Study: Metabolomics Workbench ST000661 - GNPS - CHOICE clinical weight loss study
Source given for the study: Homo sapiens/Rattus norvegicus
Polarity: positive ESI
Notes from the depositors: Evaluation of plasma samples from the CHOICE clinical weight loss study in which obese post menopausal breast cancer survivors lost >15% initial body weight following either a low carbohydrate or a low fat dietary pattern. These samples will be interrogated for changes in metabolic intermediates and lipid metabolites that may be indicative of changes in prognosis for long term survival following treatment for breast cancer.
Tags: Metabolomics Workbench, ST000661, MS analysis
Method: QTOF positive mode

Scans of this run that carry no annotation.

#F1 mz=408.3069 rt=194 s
mz,intensity
81.0217,18
94.0283,5
150.0883,10
164.1053,7
178.1213,14
192.1371,3
195.0356,4
206.1536,13
220.1660,12
221.1749,66
236.1780,9
248.1667,10
250.1778,100
266.1761,26
278.2090,10
307.2480,13
362.3045,21
367.2924,6

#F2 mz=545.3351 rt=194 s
mz,intensity
140.9907,7
201.0425,100
351.3117,22
425.2259,9
451.0157,6
543.3953,3
545.3310,97

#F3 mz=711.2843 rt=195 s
mz,intensity
232.9831,6
324.9079,12
427.0126,100
445.0189,9
711.2812,73

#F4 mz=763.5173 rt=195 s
mz,intensity
309.2136,24
383.2422,8
383.2731,1
401.2535,14
419.2200,8
569.2606,2
569.2953,5
569.3178,5
580.3975,4
580.4179,1
635.4924,19
653.4898,5
653.5113,8
703.3100,1
704.4036,4
705.4765,23
727.5446,25
745.3012,3
763.5200,100

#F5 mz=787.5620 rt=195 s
mz,intensity
184.0731,5
184.0857,4
185.0794,2
309.2093,17
383.2477,8
383.2690,4
401.2543,6
441.8626,8
443.2692,60
503.1911,4
615.4193,3
635.4973,4
653.4911,2
653.5182,5
667.5162,7
705.4592,26
727.5383,27
727.5948,2
787.5616,100

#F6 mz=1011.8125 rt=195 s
mz,intensity
309.2122,9
383.2455,5
635.4991,3
653.5028,6
667.5162,74
727.5378,12
951.6346,3
1011.8113,100

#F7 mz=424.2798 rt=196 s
mz,intensity
237.1496,4
323.2272,100
341.2386,20
364.0753,3
383.2495,14
383.2926,3
424.2792,4

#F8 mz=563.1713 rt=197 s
mz,intensity
117.0099,22
369.0433,7
533.1647,20
563.1750,100

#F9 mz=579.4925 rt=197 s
mz,intensity
184.0750,7
232.9771,32
385.2296,41
518.2623,65
519.2481,100
519.2963,12
538.2405,48
561.4829,73

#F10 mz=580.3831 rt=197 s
mz,intensity
116.9680,13
195.0353,100
219.1741,4
539.2358,5
580.3801,8

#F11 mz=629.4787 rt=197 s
mz,intensity
116.9633,3
195.0402,12
199.0230,4
219.1740,11
453.3721,2
481.3006,4
569.1652,2
569.3972,13
588.1739,2
629.4802,100

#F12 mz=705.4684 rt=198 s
mz,intensity
184.0734,13
185.0832,2
511.2145,1
645.3576,4
703.1910,2
705.4777,100

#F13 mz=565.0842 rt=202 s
mz,intensity
116.9684,4
195.0358,23
268.9481,3
310.9934,5
329.0082,13
371.0532,100
565.0793,7

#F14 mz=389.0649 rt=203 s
mz,intensity
116.9681,38
134.9787,4
195.0362,100
371.0561,16
389.0649,6

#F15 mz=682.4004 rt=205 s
mz,intensity
59.0676,7
353.1968,11
428.0183,4
525.2188,9
581.2741,17
622.0533,4
637.3378,100
682.4008,100

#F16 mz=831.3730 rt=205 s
mz,intensity
116.9683,2
195.0352,24
442.9874,2
575.9623,1
581.2776,2
618.0052,4
618.9991,9
619.0304,1
637.0242,2
637.3455,21
637.3795,1
813.0403,5
831.3740,100

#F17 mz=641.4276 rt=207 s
mz,intensity
195.0359,10
219.1723,100
371.0478,5
565.0756,10
641.4315,79

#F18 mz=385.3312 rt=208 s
mz,intensity
71.0892,9
83.0483,19
95.0862,30
273.1035,50
289.9320,17
303.0351,18
367.3360,78
385.3259,100

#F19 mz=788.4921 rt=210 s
mz,intensity
59.0652,5
184.0736,17
685.1931,5
753.5325,5
788.4944,100

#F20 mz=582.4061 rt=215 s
mz,intensity
116.9687,2
193.0368,1
196.0431,1
343.2551,2
481.2083,2
522.2680,4
582.4021,100

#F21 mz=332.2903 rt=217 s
mz,intensity
75.0457,7
91.0571,16
105.0555,13
116.9665,14
149.0598,75
149.0701,15
271.9773,28
274.0163,42
332.2898,100

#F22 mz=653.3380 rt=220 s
mz,intensity
329.0952,9
352.9993,14
369.1832,14
409.0679,8
447.1674,5
541.1561,51
597.2205,100
636.3293,4

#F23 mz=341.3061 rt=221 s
mz,intensity
55.0531,3
59.0632,3
81.0747,9
95.0848,2
137.1298,9
152.0635,17
153.0677,4
198.1137,11
214.9557,17
215.0244,8
218.9813,11
228.0876,11
245.2259,12
281.0315,6
281.0469,9
281.2479,3
323.2263,12
341.3080,100

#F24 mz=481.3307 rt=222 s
mz,intensity
57.0719,1
195.0392,16
280.1690,5
295.1313,2
337.1920,5
351.1982,30
369.2140,11
380.2105,8
395.2598,3
397.2788,3
481.3304,100

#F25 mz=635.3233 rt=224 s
mz,intensity
163.1147,7
219.1743,7
223.0538,10
279.1121,7
355.8841,6
417.1647,6
440.9852,6
467.1424,10
523.1976,7
579.2664,50
635.3282,100

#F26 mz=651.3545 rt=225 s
mz,intensity
165.0290,7
195.0344,23
195.0546,4
353.1864,7
517.2373,5
595.2985,10
651.3566,100

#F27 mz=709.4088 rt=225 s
mz,intensity
452.9993,5
605.0558,6
709.4037,100

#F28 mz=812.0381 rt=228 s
mz,intensity
441.9893,16
515.8959,3
575.9520,5
618.0049,100
812.0367,32

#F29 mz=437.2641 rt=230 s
mz,intensity
59.0627,11
149.0226,33
195.0335,72
243.0909,64
316.9294,73
333.0160,100

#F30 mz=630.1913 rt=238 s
mz,intensity
149.0425,4
223.0611,29
281.0501,21
343.0306,18
355.0675,21
357.0600,36
357.0876,23
371.0916,6
371.1066,18
446.1201,7
447.1158,7
447.1396,20
453.9769,14
526.0275,15
570.1574,23
630.1959,100

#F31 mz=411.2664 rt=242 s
mz,intensity
175.0147,25
217.0176,100
231.0779,15
355.2048,23
411.2659,42

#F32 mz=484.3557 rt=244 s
mz,intensity
175.0168,20
231.0785,13
355.2046,40
411.2656,100
467.3185,16

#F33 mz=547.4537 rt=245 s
mz,intensity
292.1998,6
427.0090,20
530.4298,100

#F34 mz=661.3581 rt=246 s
mz,intensity
116.9677,11
134.9792,3
195.0356,100
643.3253,3
661.3557,90

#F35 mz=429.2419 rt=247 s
mz,intensity
116.9701,43
175.0106,4
193.0221,8
195.0344,35
195.0617,9
217.0181,14
235.0690,68
235.1501,19
353.0447,23
356.2218,12
371.0571,100

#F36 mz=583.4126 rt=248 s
mz,intensity
116.9685,15
195.0351,100
329.0078,9
371.0538,63
389.0651,51
565.0757,17
583.4090,10

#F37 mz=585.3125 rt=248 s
mz,intensity
116.9673,18
134.9821,6
195.0357,100
196.0382,4
197.0408,3
371.0425,4
391.0761,4
505.3506,5
524.9790,23
525.2202,7
525.2784,4
585.3088,21

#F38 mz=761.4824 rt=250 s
mz,intensity
179.1080,3
184.0750,8
184.0940,5
195.0353,7
219.1745,100
219.1987,3
744.4719,9
744.5673,7
761.4827,68

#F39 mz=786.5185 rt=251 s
mz,intensity
59.0634,10
184.0734,5
379.1747,1
455.1093,1
471.2080,2
545.2332,1
601.2995,1
618.4128,1
726.2195,1
784.1326,1
786.5171,100

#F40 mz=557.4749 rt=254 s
mz,intensity
195.0355,95
437.4511,23
539.4418,100
